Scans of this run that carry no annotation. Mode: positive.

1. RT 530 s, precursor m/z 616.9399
strong (>30%): 616.9313
medium (5-30%): 613.9313 613.4758 613.4295 612.9676 612.4689 611.9709 609.4207 608.9175 608.4160 598.9473 597.9630 251.1752 249.0609 231.1957 173.1516 117.0918 115.1117

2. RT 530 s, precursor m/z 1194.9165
strong (>30%): 1038.4031 939.4745 794.5714 611.9307 595.6436 588.7686 369.7927 309.2815 173.1509

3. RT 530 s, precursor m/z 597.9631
strong (>30%): 597.9559 269.7198 231.1957 173.1539 115.1121
medium (5-30%): 356.7831 327.7623 301.2178 299.2438 298.7400 289.2372 272.1979 270.2210 243.1754 233.1757 214.1553 175.1332 117.0909

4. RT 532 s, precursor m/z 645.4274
strong (>30%): 611.9265 611.4209
medium (5-30%): 643.5235 627.4225 626.8971 626.4175 625.9206 617.3967 612.9231 612.4203 611.7927 568.8377 506.9918 475.0083 242.8501 231.1288 217.0855 202.1006

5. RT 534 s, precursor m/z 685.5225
strong (>30%): 685.5172
medium (5-30%): 682.8842 682.6523 682.3889 677.5062 677.0012 620.4144 612.4240 611.9714 611.9215 611.4200 597.7419 297.0008 290.7282 175.1329 157.1227 117.0914 108.0854

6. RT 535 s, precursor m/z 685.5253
strong (>30%): 682.6365 677.5084 677.0058 662.4578 639.1231 612.9197 611.9293 611.4225 402.9796 337.1019 297.2027 266.2534 264.1812 215.1718 175.1335 157.1204 117.0942 101.0959

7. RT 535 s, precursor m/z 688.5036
strong (>30%): 686.5217 686.0184 685.5156
medium (5-30%): 677.5081 676.9953 612.4110 612.3682 611.4177 610.9521 527.3594 523.3785 521.8722 380.2647 261.7213 183.2090 158.1242 157.1243 141.1191

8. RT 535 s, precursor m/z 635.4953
strong (>30%): 635.4863
medium (5-30%): 627.4739 626.9810 626.9081 600.9391 468.9700 414.8271 376.8529 362.9163 283.2694 251.2024 243.1880 187.1563 176.1419 175.1407 173.1517 117.0897 99.0751

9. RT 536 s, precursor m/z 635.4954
strong (>30%): 635.4911
medium (5-30%): 627.9795 627.4783 626.9724 445.3205 233.1762 231.1927 173.1493 117.0929 115.1131
weak (<5%): 628.9907 597.9610 388.2814 348.2807 339.2863 241.2047 115.0787 109.0984

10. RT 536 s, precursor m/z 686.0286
strong (>30%): 679.4882 679.0012 678.0078 677.0049 669.8367 612.4185 606.9880 506.6741 413.8033 406.8082 371.2392 328.2665 255.1599 251.1772 190.8983 169.0302 157.1224 115.0752

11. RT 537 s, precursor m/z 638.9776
strong (>30%): 636.4906 635.9896 635.4910
medium (5-30%): 636.9917 630.9575 629.4429 629.0056 628.4869 627.9808 627.4795 626.9750 480.3922 369.2544 272.2013 231.1959 173.1538 117.0897 115.1103

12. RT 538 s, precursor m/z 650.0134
strong (>30%): 650.0069
medium (5-30%): 648.4301 647.9669 647.4717 646.9443 646.4554 640.9844 627.9741 540.6414 410.7798 381.8405 379.8036 378.7853 368.3489 338.1176 213.0852 115.1098 101.0940

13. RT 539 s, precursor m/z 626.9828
strong (>30%): 626.9767 231.1954 173.1536 115.1118
medium (5-30%): 356.7856 327.7640 308.2417 298.7390 289.2371 272.2002 270.2239 269.7192 241.2026 233.1748 175.1326 174.1581 118.0938 117.0912

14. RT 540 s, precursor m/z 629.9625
strong (>30%): 629.9567 627.9784 627.4763 626.9750 233.1731 173.1536 115.1116
medium (5-30%): 405.3225 330.2383 327.7628 301.2170 298.7413 269.7205 243.1776 241.1979 231.1962 175.1333 117.0921

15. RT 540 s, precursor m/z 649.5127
strong (>30%): 649.5037
medium (5-30%): 646.9553 646.4518 645.9478 641.4866 173.1530 117.0907
weak (<5%): 647.9564 647.4479 640.9920 638.4460 626.9817 309.2078 270.2258 233.1736 231.1942 175.1309 115.1124

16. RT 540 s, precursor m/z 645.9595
strong (>30%): 645.9560 642.4513 637.4388
medium (5-30%): 643.4999 642.9493 641.9786 641.9504 641.4891 640.9918 638.4406 637.9362 280.1792 233.1734 231.1976 175.1292 173.1546 117.0917 115.1116

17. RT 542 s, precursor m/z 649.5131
strong (>30%): 649.5052
medium (5-30%): 646.4524 645.9559 173.1530
weak (<5%): 647.9604 647.9249 647.4506 646.9529 641.9883 641.4913 640.9922 629.4561 627.4761 233.1726 231.1960 175.1296 117.0914 115.1115

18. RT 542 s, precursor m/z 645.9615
strong (>30%): 645.9542
medium (5-30%): 643.5085 642.9511 642.4479 642.0036 641.9402 641.4970 640.9907 637.9459 637.4417 626.9731 347.2778 231.1964 173.1528 117.0910 115.1128
weak (<5%): 643.0081 289.2349

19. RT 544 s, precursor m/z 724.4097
strong (>30%): 640.9487 640.4426
medium (5-30%): 641.9496 641.4439 640.5861 629.9329 616.6803
weak (<5%): 699.8865 658.4057 651.4178 640.3038 638.9619 636.0353 309.9389 304.9747 287.2146 222.8647 161.0743

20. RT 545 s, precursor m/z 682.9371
strong (>30%): 641.4481 640.9498 640.4502
medium (5-30%): 682.9358 658.9570 658.3985 657.4280 656.9362 648.4174 641.9578 622.9064 509.5690 426.2424 368.6960 337.1035 240.0666 173.1515 133.0014

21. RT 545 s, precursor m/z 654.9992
strong (>30%): 652.9845 652.4832 651.9831
medium (5-30%): 653.4841 651.5101 651.0172

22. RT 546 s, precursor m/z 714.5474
strong (>30%): 711.9125 711.4064 710.9204 706.5179 641.4478 640.9454 640.4502 638.4655 157.1215
medium (5-30%): 712.4243 705.9986 691.3714 677.4065 673.5002 673.4486 649.4380 648.4424 215.1624

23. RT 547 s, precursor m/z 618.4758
strong (>30%): 175.1319 173.1537
medium (5-30%): 465.3366 408.3019 407.2996 350.2591 349.2561 292.2209 291.2186 290.2344 289.2411 233.1749 231.1965 176.1343 174.1575 117.0917 115.1128
weak (<5%): 231.1586

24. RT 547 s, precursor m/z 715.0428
strong (>30%): 715.0377 640.9517 117.0936
medium (5-30%): 713.5197 713.4114 711.9412 685.9507 641.5281 641.4374 640.4427 635.9802 487.3301 379.9354 309.2780 233.1797 173.1626 116.0738 115.0759

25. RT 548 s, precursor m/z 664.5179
strong (>30%): 664.5114 655.9944
medium (5-30%): 660.9796 656.4877 604.8691 591.7197 483.3732 388.2658 328.2630 309.2221 291.2101 271.2237 267.0879 232.1955 226.9557 173.1548 117.0912 115.1093

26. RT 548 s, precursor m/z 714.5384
strong (>30%): 714.5347
medium (5-30%): 712.0474 711.8298 710.8996 640.9435 635.4969 547.4349 505.3326 436.3210 415.3295 371.2469 311.2925 310.2718 285.8216 270.7066 215.1449 158.1173 107.9696

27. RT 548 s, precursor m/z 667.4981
strong (>30%): 667.4929 665.5197 665.0120 664.5085
medium (5-30%): 664.3347 664.0273 658.9647 656.4965 655.9977 640.9407 634.9233 250.2108 233.1733 231.1943 173.1525 117.0937 115.1119 101.0960

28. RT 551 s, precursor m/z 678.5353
strong (>30%): 676.4908 675.9639 675.6638 675.4637 670.5089 670.0107 666.9652 658.4828 648.9294 640.9618 640.4458 498.2913 368.8489 347.2685 255.1789 231.2021 173.1530 117.0920

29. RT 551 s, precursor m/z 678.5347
strong (>30%): 678.5264
medium (5-30%): 676.9254 676.4839 675.9777 675.4755 674.9717 671.0206 670.5064 670.0175 669.9551 173.1503 117.0884
weak (<5%): 676.9694 667.4828 493.3419 247.2383 231.1989 115.1143

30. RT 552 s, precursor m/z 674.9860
strong (>30%): 674.9771 115.1115
medium (5-30%): 672.4832 671.4694 670.9659 670.5076 670.0734 670.0132 667.7493 641.4524 365.1278 337.1149 292.2231 291.2350 280.1934 251.1803 175.1364 117.0907

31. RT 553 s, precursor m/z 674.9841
strong (>30%): 671.9666 671.4752 670.9683 670.5112 670.0098 666.9651 666.4570 501.3148 173.1544 117.0918 115.1124
medium (5-30%): 673.0209 672.4910 414.8355 289.2357 271.1518 157.1252 118.0967

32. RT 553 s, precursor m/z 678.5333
strong (>30%): 678.5276
medium (5-30%): 675.9773 675.4742 674.9727 173.1544
weak (<5%): 676.9708 676.4803 671.0129 670.5124 670.0120 656.5027 655.9843 551.3449 231.1986 175.1332 117.0902 115.1100 115.0746

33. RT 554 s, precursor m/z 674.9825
strong (>30%): 674.9750
medium (5-30%): 672.4794 671.9762 671.4737 670.9702 670.4944 670.0248 667.4611 666.9683 666.4545 655.9922 559.3580 173.1531 117.0932 115.1116
weak (<5%): 656.5021 231.1972 175.1329

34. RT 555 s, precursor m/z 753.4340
strong (>30%): 670.4675 669.9685 669.4659
medium (5-30%): 750.4321 749.8122 723.4614 718.4434 681.4744 678.9803 671.4714 670.9702 668.9651 667.9925 667.4901 365.1306 311.2951 257.2155 253.2136

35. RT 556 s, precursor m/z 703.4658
strong (>30%): 670.4690 669.9637 669.4655
medium (5-30%): 703.4593 701.4945 700.5213 700.4340 700.0446 699.4325 686.4451 684.4642 680.4452 670.9777 669.7748 655.9994 207.0227 174.0740 133.0863

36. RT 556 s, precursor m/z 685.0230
strong (>30%): 682.0049 681.5049 681.0007
medium (5-30%): 683.0000 682.5037 657.0078 655.9952 272.7088

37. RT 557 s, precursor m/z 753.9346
strong (>30%): 670.4694 669.9707 669.4691
medium (5-30%): 751.9340 677.4451 671.4659 670.9670 640.4459 255.0773 141.1168
weak (<5%): 723.4349 711.9465 687.9151 673.9802 670.3566 666.9789 639.4148 362.1177

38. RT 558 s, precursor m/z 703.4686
strong (>30%): 703.4649 669.9642 669.4643
medium (5-30%): 700.0292 699.4709 684.9505 683.9566 671.4658 670.9703 670.4732 670.3250 659.3854 656.4964 656.0073 653.9341 399.8723 282.9447 117.0891

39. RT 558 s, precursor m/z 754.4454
strong (>30%): 669.9677 669.4652
medium (5-30%): 730.4402 678.4608 677.9502 677.4333 671.9629 671.4626 670.9680 670.4671 669.5962 640.5005 603.1631 429.2851 179.1839
weak (<5%): 671.3640 637.9370 227.1951

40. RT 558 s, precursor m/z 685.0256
strong (>30%): 682.5087 682.0081 681.5037 681.0032
medium (5-30%): 683.5151 683.0137
weak (<5%): 664.4529 655.9984 429.2809

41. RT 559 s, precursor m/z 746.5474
strong (>30%): 746.5376 744.5611 744.0607 743.5578 669.9682 669.4635 667.4837 666.9822
medium (5-30%): 744.2723 670.4706 667.9854 665.0084 371.2393 290.7196 231.2076 162.9116 157.1274 111.1137

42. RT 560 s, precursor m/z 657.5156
strong (>30%): 655.9960 173.1532
medium (5-30%): 356.7827 349.2589 327.7617 299.2385 298.7399 289.2387 272.1950 269.7191 243.1765 233.1750 231.1949 214.1558 175.1324 174.1577 117.0904 115.1121

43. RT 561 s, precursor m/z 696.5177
strong (>30%): 694.5333 694.0292 693.5317
medium (5-30%): 686.0186 685.5242 685.0163 269.7174 231.1947 173.1544 117.0934 115.1114
weak (<5%): 687.4890 670.4586 669.9606

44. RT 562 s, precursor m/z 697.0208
strong (>30%): 697.0132 694.5344 694.0327 693.5319
medium (5-30%): 695.0378 687.9916 687.4893 686.0222 685.5189 685.0191 233.1724 173.1530 117.0916 115.1119
weak (<5%): 371.2412 269.7179 175.1306

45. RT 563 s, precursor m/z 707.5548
strong (>30%): 707.5465
medium (5-30%): 705.9806 705.4984 705.0039 704.5073 703.9912 685.0052 670.9848 670.4684 669.4612 551.3235 491.4230 401.1420 309.2675 228.2003 173.1561 116.1167 115.1112

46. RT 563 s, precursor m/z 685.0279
strong (>30%): 298.7384 243.1734 233.1686 173.1529 115.1129
medium (5-30%): 682.6238 682.0080 681.5073 681.0074 463.3619 417.3025 328.2566 234.1772 232.1988 231.1962 175.1333 174.1579 117.0940

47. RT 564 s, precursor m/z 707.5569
strong (>30%): 705.0046 704.5008 703.9945 115.1136
medium (5-30%): 705.9890 705.4918 700.0305 687.4976 635.4039 453.2892 369.3452 307.2393 282.9448 280.1892 173.1573 159.1423 117.0934 101.0919

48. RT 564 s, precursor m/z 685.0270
strong (>30%): 685.0190 298.7408 173.1537
medium (5-30%): 681.5070 386.2985 356.7785 328.2623 327.7588 299.2444 272.1955 269.7200 243.1723 234.1771 233.1753 231.1954 175.1319 117.0935 115.1115

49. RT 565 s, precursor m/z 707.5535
strong (>30%): 707.5463
medium (5-30%): 704.9941 704.5001 703.9870 117.0922
weak (<5%): 706.0067 705.5039 699.0411 607.3979 551.3249 539.7355 311.3008 255.2233 174.1528 173.1497 116.1156 115.1129 115.0757

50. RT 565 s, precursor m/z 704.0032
strong (>30%): 704.0004 700.4954 699.9936
medium (5-30%): 701.5206 699.5560 699.4979 699.0435 698.6409 695.4824 695.4429 551.3375 463.3682 347.2833 291.2146 173.1533 117.0913 116.1167 115.1118

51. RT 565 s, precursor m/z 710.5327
strong (>30%): 708.5518 708.0487 707.5461
medium (5-30%): 710.5278 707.4706 706.9812 115.1121
weak (<5%): 708.4798 707.9760

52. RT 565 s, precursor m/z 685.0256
strong (>30%): 685.0181 231.1950 173.1536
medium (5-30%): 385.8040 356.7802 327.7615 299.2399 298.7400 289.2390 270.2221 269.7202 233.1741 214.1541 175.1323 174.1561 117.0915 115.1120
weak (<5%): 394.8078

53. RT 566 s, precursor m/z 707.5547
strong (>30%): 707.5475
medium (5-30%): 705.0010 704.5002 703.9969 173.1553
weak (<5%): 706.0046 705.2523 699.5404 699.0414 685.0282 482.3774 311.2961 291.2167 280.1815 231.2003 175.1348 117.0907 115.1120

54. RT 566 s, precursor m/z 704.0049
strong (>30%): 703.9991 700.4933 173.1546
medium (5-30%): 702.1196 700.9915 699.9918 699.4893 699.0385 695.4835 669.9557 669.4654 329.1788 204.0927 175.1322 174.1541 117.0908 115.1118 115.0728

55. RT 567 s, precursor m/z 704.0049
strong (>30%): 703.9967 699.9914
medium (5-30%): 701.5055 700.9871 700.4902 699.4883 699.0342 695.4770 173.1543 117.0913 115.1132
weak (<5%): 695.9675 233.1775 232.1975 231.1968 116.1159

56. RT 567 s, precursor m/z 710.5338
strong (>30%): 708.5523 708.0510 707.5497
medium (5-30%): 710.5298 707.4795 173.1547 115.1121
weak (<5%): 706.9778

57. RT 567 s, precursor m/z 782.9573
strong (>30%): 699.4930 698.9891 698.4877
medium (5-30%): 781.0906 780.5909 716.4480 706.9928 700.9742 700.5020 699.9931 697.0195 693.5124 610.4374 574.4051 522.5138 447.8968 309.2762 233.1680

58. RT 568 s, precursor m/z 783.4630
strong (>30%): 699.4902 698.9893 698.4872
medium (5-30%): 783.4549 779.5181 746.4492 699.9894 698.5696
weak (<5%): 780.3676 759.4384 745.4175 715.9737 707.0220 701.5137 698.8623 697.5752 252.0636 227.2045

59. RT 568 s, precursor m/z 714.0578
strong (>30%): 711.5306 711.0285 710.5283 710.0245
medium (5-30%): 712.4510 712.0290 685.5151 685.0275 255.2363 243.1811 227.2015 173.1540
weak (<5%): 712.5394 709.5618 687.5067 506.3300 360.8592 117.0926

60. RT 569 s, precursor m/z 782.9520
strong (>30%): 699.4883 698.9881 698.4877
medium (5-30%): 780.5109 700.4963 699.9809 699.3239 698.0153 696.5063
weak (<5%): 741.4886 707.9781 706.9644 698.3305 698.2938 695.5121 694.1495 219.1584 117.0956

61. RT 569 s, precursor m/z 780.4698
strong (>30%): 698.9888 698.4882
medium (5-30%): 777.5457 699.9930 699.4818 698.0250 696.5151 696.0050
weak (<5%): 705.6208 697.0103 694.0186

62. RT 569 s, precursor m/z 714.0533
strong (>30%): 711.5319 711.0273 710.5272 710.0267
medium (5-30%): 712.0248 686.0227
weak (<5%): 712.5266 710.6049 687.5110 214.1514

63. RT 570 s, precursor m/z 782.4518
strong (>30%): 699.4901 698.9872 698.4877
medium (5-30%): 699.9919
weak (<5%): 704.4850 700.6745 700.4933 699.3252 697.8948 697.0151

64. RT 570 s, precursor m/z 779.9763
strong (>30%): 699.4907 698.9903 698.4854
medium (5-30%): 778.4225 778.0246 777.9316 777.5361 700.5045 699.9896 698.0163 697.5149 697.0096 696.5074 696.0076 695.0276 694.5345 679.4685 674.8834

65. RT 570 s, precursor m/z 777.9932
strong (>30%): 699.4880 698.9877 698.4865
medium (5-30%): 776.0604 775.5624 775.4759 775.0607 700.4906 700.0030 698.5988 697.5079 697.0107 696.5118 696.0054 694.0280 693.5280 231.1929 173.1525

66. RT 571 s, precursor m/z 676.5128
strong (>30%): 175.1322 173.1532 117.0917
medium (5-30%): 657.4781 639.4775 581.4282 465.3454 407.3052 349.2586 348.2794 291.2154 289.2356 233.1745 232.1982 231.1949 174.1549 159.1382 115.1112

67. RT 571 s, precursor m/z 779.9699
strong (>30%): 698.9885 698.4880
medium (5-30%): 777.5367 777.4317 699.9866 699.4927 698.4070 696.5051 696.0069
weak (<5%): 776.0655 710.4725 700.4921 697.0168 447.2988

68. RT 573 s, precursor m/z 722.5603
strong (>30%): 722.5509
medium (5-30%): 719.5273 714.0356 173.1514
weak (<5%): 714.5480 698.4837 685.0070 465.3607 385.8096 330.2400 327.7590 269.7197 233.1753 231.1930 175.1312 117.0911 115.1108 99.0811

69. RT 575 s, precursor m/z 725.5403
strong (>30%): 725.5309 723.5552 723.0544 722.5529
medium (5-30%): 714.5430 173.1546 117.0907 115.1107
weak (<5%): 714.0402 231.1936

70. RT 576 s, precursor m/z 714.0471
strong (>30%): 714.0424 173.1539
medium (5-30%): 711.0366 710.5256 710.0344 671.5109 655.9943 386.3010 356.7922 327.7648 299.2429 290.2427 289.2347 269.7186 233.1725 231.1985 174.1645 115.1130

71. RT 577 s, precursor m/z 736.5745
strong (>30%): 736.5690
medium (5-30%): 734.0253 733.5245 733.4742 733.0204 731.6512 729.0078 728.6321 698.4768 511.3576 357.7879 357.2841 301.2199 284.7339 176.1290 173.1529 117.1151 115.1142

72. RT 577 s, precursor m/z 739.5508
strong (>30%): 739.5409 737.5654 737.0722 736.5680
medium (5-30%): 737.0037 736.4937 736.4529 735.9993 729.6721 729.0795 698.4821 543.4099 238.2100 233.1769 175.1367 173.1536 115.1078 115.0758

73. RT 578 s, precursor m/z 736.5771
strong (>30%): 734.5182 734.0181 733.5154 733.0103 728.5826 115.1104
medium (5-30%): 735.0177 733.3180 732.8765 698.4830 652.2222 412.3366 376.2432 289.2409 175.1341 173.1550 117.0909 101.0979

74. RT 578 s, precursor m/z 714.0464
strong (>30%): 714.0385 231.1967 173.1534 115.1104
medium (5-30%): 472.8625 443.8406 414.8238 357.2843 356.7803 347.2805 328.2636 327.7594 301.2159 298.7442 289.2373 269.7179 232.1957 117.0906

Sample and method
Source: Homo sapiens
Instrument: maXis
Preparation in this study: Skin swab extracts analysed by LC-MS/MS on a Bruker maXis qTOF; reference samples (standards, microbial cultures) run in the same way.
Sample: material: skin swab
Data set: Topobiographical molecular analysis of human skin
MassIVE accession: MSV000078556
